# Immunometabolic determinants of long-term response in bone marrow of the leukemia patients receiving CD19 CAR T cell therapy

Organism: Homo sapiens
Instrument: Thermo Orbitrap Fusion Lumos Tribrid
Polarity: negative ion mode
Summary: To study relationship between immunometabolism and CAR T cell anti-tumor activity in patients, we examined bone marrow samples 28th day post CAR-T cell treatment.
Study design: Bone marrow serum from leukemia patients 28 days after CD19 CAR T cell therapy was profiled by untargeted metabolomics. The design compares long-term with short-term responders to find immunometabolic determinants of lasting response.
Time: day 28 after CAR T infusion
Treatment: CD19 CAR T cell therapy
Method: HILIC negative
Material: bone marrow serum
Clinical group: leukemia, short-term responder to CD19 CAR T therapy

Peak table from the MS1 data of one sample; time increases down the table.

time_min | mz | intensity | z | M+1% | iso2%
5.88 | 116.0099 | 1.0e5 | - | - | -
5.88 | 221.8424 | 9.0e4 | - | - | -
5.88 | 316.1304 | 8.5e4 | - | - | -
5.88 | 256.8220 | 7.4e4 | - | - | -
5.89 | 158.0823 | 2.3e5 | - | - | -
5.89 | 116.0717 | 9.0e4 | - | - | -
5.90 | 339.1087 | 5.6e5 | 1 | 17 | -
5.90 | 70.9460 | 4.2e5 | - | - | -
5.90 | 166.1325 | 4.1e5 | 1 | 10 | -
5.90 | 151.0071 | 1.3e5 | - | - | -
5.93 | 139.9845 | 1.0e5 | - | - | -
5.95 | 168.0302 | 6.0e5 | 1 | 6 | -
6.01 | 144.0666 | 9.3e4 | - | - | -
6.03 | 195.9761 | 2.0e5 | - | - | -
6.03 | 193.9791 | 1.5e5 | - | - | -
6.03 | 197.9732 | 1.1e5 | - | - | -
6.03 | 108.9198 | 7.9e4 | - | - | -
6.04 | 87.9726 | 3.7e5 | - | - | -
6.04 | 142.9729 | 3.1e5 | - | - | -
6.04 | 140.9758 | 3.1e5 | - | - | -
6.04 | 89.9696 | 2.7e5 | - | - | -
6.04 | 123.9493 | 1.2e5 | - | - | -
6.04 | 125.9463 | 1.1e5 | - | - | -
6.04 | 74.9401 | 1.1e5 | - | - | -
6.04 | 144.9699 | 1.0e5 | - | - | -
6.05 | 70.9460 | 6.3e5 | - | - | -
6.05 | 72.9431 | 5.5e5 | - | - | -
6.08 | 132.8679 | 1.6e5 | - | - | -
6.08 | 121.0777 | 1.6e5 | - | - | -
6.08 | 156.9123 | 1.5e5 | - | - | -
6.08 | 134.8654 | 1.2e5 | - | - | -
6.08 | 158.9101 | 9.0e4 | - | - | -
6.09 | 129.0557 | 8.5e5 | 1 | 6 | -
6.09 | 121.0444 | 6.0e5 | 1 | 4 | -
6.09 | 151.0708 | 3.9e5 | - | - | -
6.09 | 162.9824 | 1.3e5 | - | - | -
6.09 | 277.1445 | 1.1e5 | 1 | 16 | -
6.09 | 152.1168 | 9.8e4 | - | - | -
6.09 | 122.0840 | 8.0e4 | - | - | -
6.10 | 156.9446 | 8.2e4 | - | - | -
6.11 | 160.8421 | 5.6e5 | - | - | -
6.11 | 162.8391 | 5.1e5 | - | - | -
6.11 | 222.0772 | 2.9e5 | - | - | -
6.11 | 194.9059 | 2.8e5 | - | - | -
6.11 | 631.2422 | 1.7e5 | 1 | 34 | -
6.11 | 164.8362 | 1.4e5 | - | - | -
6.11 | 208.9346 | 9.6e4 | - | - | -
6.11 | 195.0333 | 8.1e4 | - | - | -
6.11 | 210.9310 | 7.8e4 | - | - | -
6.11 | 88.0040 | 7.5e4 | - | - | -
6.12 | 145.0618 | 1.1e6 | 1 | 6 | 3
6.12 | 363.0293 | 3.6e5 | 1 | 15 | -
6.12 | 299.0805 | 2.7e5 | 1 | 15 | 32
6.12 | 127.0513 | 1.4e5 | - | - | -
6.12 | 128.0353 | 9.0e4 | - | - | -
6.12 | 256.8220 | 8.8e4 | - | - | -
6.12 | 245.0932 | 8.4e4 | - | - | -
6.12 | 599.3214 | 7.9e4 | - | - | -
6.13 | 385.1870 | 2.7e5 | 1 | 17 | -
6.13 | 619.2899 | 2.5e5 | 1 | 35 | -
6.14 | 131.0350 | 1.2e5 | - | - | -
6.14 | 597.3052 | 1.1e5 | 1 | 25 | -
6.15 | 128.9992 | 7.9e5 | - | - | -
6.15 | 223.0289 | 5.8e5 | - | - | -
6.15 | 167.0462 | 5.7e5 | - | - | -
6.15 | 225.0260 | 5.7e5 | - | - | -
6.15 | 130.9963 | 5.2e5 | - | - | -
6.15 | 209.0455 | 2.1e5 | - | - | -
6.15 | 230.9969 | 2.1e5 | - | - | -
6.15 | 283.0818 | 1.9e5 | - | - | -
6.15 | 227.0231 | 1.8e5 | - | - | -
6.15 | 319.0560 | 1.0e5 | - | - | -
6.15 | 123.0564 | 1.0e5 | - | - | -
6.15 | 521.2757 | 9.8e4 | - | - | -
6.15 | 113.9942 | 9.3e4 | - | - | -
6.15 | 132.9933 | 8.6e4 | - | - | -
6.15 | 317.0588 | 8.1e4 | - | - | -
6.16 | 462.1774 | 2.0e5 | - | - | -
6.16 | 144.0302 | 8.8e4 | - | - | -
6.16 | 297.8693 | 8.1e4 | - | - | -
6.16 | 129.9945 | 7.2e4 | - | - | -
6.17 | 103.0403 | 1.2e6 | - | - | -
6.17 | 224.0565 | 9.2e5 | 1 | 10 | -
6.17 | 150.0561 | 2.1e5 | - | - | -
6.17 | 293.9712 | 1.5e5 | - | - | -
6.17 | 230.0226 | 1.3e5 | - | - | -
6.17 | 260.0332 | 1.0e5 | - | - | -
6.17 | 253.8269 | 7.5e4 | - | - | -
6.18 | 257.8192 | 1.3e6 | - | - | -
6.18 | 595.2901 | 3.6e5 | 1 | 30 | -
6.18 | 519.2603 | 1.5e5 | 1 | 27 | -
6.18 | 221.8425 | 1.5e5 | - | - | -
6.18 | 96.9697 | 1.1e5 | - | - | -
6.18 | 244.1092 | 8.0e4 | - | - | -
6.18 | 174.9340 | 7.8e4 | - | - | -
6.19 | 232.9761 | 2.2e5 | - | - | -
6.19 | 171.1139 | 1.3e5 | - | - | -
6.19 | 231.9922 | 8.9e4 | - | - | -
6.19 | 145.0619 | 6.2e5 | - | - | -
6.19 | 363.0293 | 2.4e5 | - | - | -
6.19 | 123.9020 | 2.3e5 | - | - | -
6.19 | 159.9392 | 2.1e5 | - | - | -
6.19 | 299.0805 | 1.4e5 | - | - | -
6.19 | 160.9356 | 1.4e5 | - | - | -
6.19 | 327.0724 | 1.0e5 | - | - | -
6.19 | 300.1817 | 8.6e4 | - | - | -
6.19 | 219.0775 | 8.0e4 | - | - | -
6.19 | 280.9932 | 7.9e4 | - | - | -
6.20 | 269.0546 | 4.5e5 | 1 | 10 | 32
6.20 | 517.2450 | 4.0e5 | 1 | 30 | -
6.20 | 250.0392 | 1.7e5 | - | - | -
6.20 | 543.2979 | 9.2e4 | - | - | -
6.20 | 233.0780 | 7.6e4 | - | - | -
6.22 | 369.0829 | 5.0e5 | 1 | 18 | -
6.22 | 181.0004 | 2.4e5 | - | - | -
6.22 | 300.0396 | 2.0e5 | - | - | -
6.22 | 125.8999 | 8.8e4 | - | - | -
6.22 | 431.2290 | 8.6e4 | - | - | -
6.22 | 314.1512 | 8.3e4 | - | - | -
6.23 | 151.0612 | 3.3e5 | - | - | -
6.23 | 347.1631 | 3.0e5 | 1 | 19 | -
6.23 | 134.8913 | 2.4e5 | - | - | -
6.23 | 157.0367 | 1.7e5 | - | - | -
6.23 | 226.9964 | 1.2e5 | - | - | -
6.23 | 218.0935 | 8.5e4 | - | - | -
6.23 | 239.0926 | 7.5e4 | - | - | -
6.24 | 94.9250 | 1.2e6 | - | - | -
6.24 | 223.0976 | 2.6e5 | - | - | -
6.24 | 387.2028 | 1.7e5 | 1 | 20 | -
6.24 | 110.8990 | 1.2e5 | - | - | -
6.24 | 215.8609 | 8.2e4 | - | - | -
6.25 | 265.1194 | 5.6e5 | 1 | 14 | -
6.25 | 146.8667 | 4.6e5 | - | - | -
6.25 | 399.1662 | 3.9e5 | - | - | -
6.25 | 253.1347 | 2.8e5 | 1 | 21 | -
6.25 | 221.1547 | 1.5e5 | 1 | 17 | -
6.25 | 302.1147 | 1.3e5 | - | - | -
6.25 | 371.1048 | 1.2e5 | - | - | -
6.25 | 168.8363 | 1.0e5 | - | - | -
6.25 | 175.0013 | 9.3e4 | - | - | -
6.25 | 221.0932 | 8.7e4 | - | - | -
6.25 | 167.8366 | 8.0e4 | - | - | -
6.25 | 339.2001 | 7.4e4 | - | - | -
6.26 | 155.8657 | 1.2e6 | - | - | -
6.26 | 201.8021 | 4.3e5 | - | - | -
6.26 | 138.8900 | 3.1e5 | - | - | -
6.26 | 173.0042 | 2.3e5 | - | - | -
6.26 | 172.8425 | 1.9e5 | - | - | -
6.26 | 174.8396 | 1.8e5 | - | - | -
6.26 | 154.8688 | 1.8e5 | - | - | -
6.26 | 157.8628 | 1.7e5 | - | - | -
6.26 | 193.8155 | 1.7e5 | - | - | -
6.26 | 170.8332 | 1.6e5 | - | - | -
6.26 | 156.8658 | 1.2e5 | - | - | -
6.26 | 151.8741 | 8.3e4 | - | - | -
6.26 | 118.8996 | 8.0e4 | - | - | -
6.26 | 150.8897 | 8.0e4 | - | - | -
6.27 | 327.0988 | 6.7e5 | 1 | 17 | -
6.27 | 293.1759 | 6.5e5 | 1 | 18 | -
6.27 | 117.9286 | 5.8e5 | - | - | -
6.27 | 144.8697 | 4.6e5 | - | - | -
6.27 | 239.9055 | 3.7e5 | 1 | 10 | 63
6.27 | 278.0549 | 3.7e5 | - | - | -
6.27 | 162.8425 | 3.7e5 | - | - | -
6.27 | 220.0649 | 2.5e5 | 1 | 15 | -
6.27 | 96.9221 | 2.1e5 | - | - | -
6.27 | 166.8355 | 1.8e5 | - | - | -
6.27 | 195.0449 | 1.8e5 | - | - | -
6.27 | 236.1055 | 1.7e5 | 1 | 16 | -
6.27 | 148.8637 | 1.5e5 | - | - | -
6.27 | 152.8837 | 1.3e5 | - | - | -
6.27 | 280.0521 | 1.1e5 | - | - | -
6.27 | 169.8340 | 1.1e5 | - | - | -
6.27 | 172.8305 | 1.1e5 | - | - | -
6.27 | 213.0171 | 9.3e4 | - | - | -
6.27 | 181.8376 | 9.2e4 | - | - | -
6.27 | 242.0783 | 9.0e4 | - | - | -
6.28 | 443.1564 | 4.1e5 | - | - | -
6.28 | 164.8392 | 3.7e5 | - | - | -
6.28 | 217.0030 | 2.4e5 | - | - | -
6.28 | 108.9019 | 1.9e5 | - | - | -
6.28 | 170.0823 | 1.5e5 | - | - | -
6.28 | 253.0831 | 1.5e5 | - | - | -
6.28 | 220.9710 | 1.3e5 | - | - | -
6.28 | 325.1845 | 1.3e5 | - | - | -
6.28 | 219.8554 | 1.2e5 | - | - | -
6.28 | 179.8407 | 9.7e4 | - | - | -
6.28 | 329.1527 | 9.0e4 | - | - | -
6.28 | 167.0462 | 8.7e4 | - | - | -
6.28 | 137.9865 | 8.3e4 | - | - | -
6.28 | 204.8253 | 7.8e4 | - | - | -
6.28 | 168.8322 | 7.4e4 | - | - | -
6.29 | 141.0169 | 9.6e5 | 1 | 5 | -
6.29 | 263.9498 | 6.7e5 | - | - | -
6.29 | 528.2644 | 2.4e5 | 1 | 29 | -
6.29 | 230.9969 | 2.4e5 | - | - | -
6.29 | 265.9469 | 2.3e5 | - | - | -
6.29 | 311.1688 | 1.8e5 | 1 | 17 | -
6.29 | 216.8537 | 1.8e5 | - | - | -
6.29 | 263.6283 | 1.3e5 | - | - | -
